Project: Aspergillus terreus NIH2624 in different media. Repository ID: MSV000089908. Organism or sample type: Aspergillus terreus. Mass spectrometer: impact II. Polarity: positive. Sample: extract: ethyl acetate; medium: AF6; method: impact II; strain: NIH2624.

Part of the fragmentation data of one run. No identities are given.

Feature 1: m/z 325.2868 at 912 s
116.0661 32
144.9870 63
152.1466 29
162.8272 48
172.8554 100
174.9535 35
185.8883 41
190.8363 51
190.8655 64
191.8578 29
192.9758 31
200.8616 29
201.0424 36
209.7959 40
211.9695 30
214.8654 29
232.8257 33
235.8324 35
238.8231 40
259.8414 29
265.1373 29
279.0885 84

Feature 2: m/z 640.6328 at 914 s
127.0863 17
133.0423 19
139.1407 19
149.0363 14
157.1345 23
171.1493 16
178.9968 21
179.1724 12
209.0072 16
273.2549 15
291.1227 13
295.2776 27
311.3094 100
312.3120 31
329.3214 30
330.3245 16
355.8263 16
371.3144 18
507.3152 12
508.3144 13
605.4283 16
606.4278 17

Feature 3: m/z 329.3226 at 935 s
130.0567 18
170.9832 22
176.1450 25
183.0947 22
187.1039 22
188.8694 22
201.1782 36
207.8292 20
211.0013 19
219.8535 18
230.8896 35
233.0431 22
243.0486 20
243.2268 23
245.9770 21
247.8019 18
263.8682 19
285.2731 100
286.9167 20
303.2831 20
306.8121 20
326.2927 29

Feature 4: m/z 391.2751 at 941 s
149.0167 100
168.0180 17
192.9885 21
194.9905 18
201.8603 28
207.8246 19
217.0769 17
218.8850 22
219.8462 17
220.1252 22
222.9798 19
227.1989 18
252.9307 22
262.0525 20
264.8268 19
268.8995 17
276.8566 21
280.8793 23
282.8351 22
286.8689 19
294.8182 22
322.8389 18

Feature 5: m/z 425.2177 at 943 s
192.9669 39
222.9399 56
233.1721 54
267.0260 49
271.1495 58
304.8950 42
310.1544 100
310.8617 45
318.0671 49
324.1835 42
333.1651 39
338.1887 69
340.2005 58
355.7922 39
358.9173 40
363.0177 46
365.8771 38
368.8314 53
380.8430 55
387.0966 39
388.7299 85
407.9244 40

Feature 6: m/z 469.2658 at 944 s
160.9822 53
169.9963 100
172.9459 64
198.0280 54
206.9057 52
215.9717 61
226.0593 63
239.0008 54
244.8612 52
251.9539 52
265.7590 54
267.7651 58
267.8521 57
304.9197 55
316.0068 68
316.7973 69
318.7606 70
322.7910 53
326.8701 63
379.8181 54
385.7125 53
429.2102 65

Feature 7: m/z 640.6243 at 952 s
129.0841 30
133.0423 70
149.0389 34
157.1350 68
171.1512 27
178.9944 47
209.1216 25
227.2127 36
255.2521 19
307.1154 22
310.1349 21
311.3091 100
312.3138 24
329.3212 58
330.3239 37
331.3227 19
491.6921 23
495.7766 21
516.7266 23
555.7291 19
605.4315 35
640.6299 24

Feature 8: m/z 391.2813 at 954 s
130.9543 10
149.0169 100
168.8600 11
173.8612 12
174.9644 9
203.8973 10
204.0672 13
207.9201 10
211.1161 10
214.8672 11
217.8538 9
225.9576 9
229.8377 9
232.7735 9
234.0664 9
245.9301 11
246.9066 10
256.8687 10
261.2469 10
266.9104 9
273.8083 9
312.2971 10

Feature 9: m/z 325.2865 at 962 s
130.9610 27
154.0003 27
160.8297 31
162.8264 36
168.0215 25
172.8540 27
184.8644 27
185.8901 31
197.8652 33
198.8717 26
201.8589 29
207.8703 33
214.7975 49
214.8656 26
218.8392 26
221.9084 31
232.8853 39
237.8316 26
242.7907 29
249.8483 27
255.9048 37
279.0901 100

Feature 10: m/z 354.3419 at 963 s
114.1293 47
139.0877 37
143.0785 52
172.8582 51
173.9788 42
178.0184 69
181.0953 37
189.9198 42
199.9094 69
207.1696 41
211.1392 100
212.9439 50
213.1534 50
219.8440 42
221.2217 39
223.1820 42
234.8562 39
256.2534 38
258.8285 38
266.8185 50
295.9288 39
314.8351 39

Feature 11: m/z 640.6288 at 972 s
133.0428 11
139.1404 4
311.3088 26
312.3106 9
313.2892 3
329.3199 8
330.3246 5
331.3095 3
371.3139 8
387.3055 4
388.1888 4
405.3254 4
481.0233 3
507.3176 29
508.3198 11
509.3184 6
552.6968 3
605.4244 37
606.4263 14
607.4232 8
623.4399 8
640.6313 100

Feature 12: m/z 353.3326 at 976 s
129.1024 64
149.1260 45
157.1344 100
181.1268 42
198.8691 41
202.8673 43
204.8298 70
205.8696 40
211.1394 45
212.8494 38
227.1944 42
228.2018 38
231.2112 40
239.7933 54
243.8276 39
245.0815 47
248.7792 48
253.8397 50
265.0181 44
279.0906 38
285.0858 47
291.0169 47
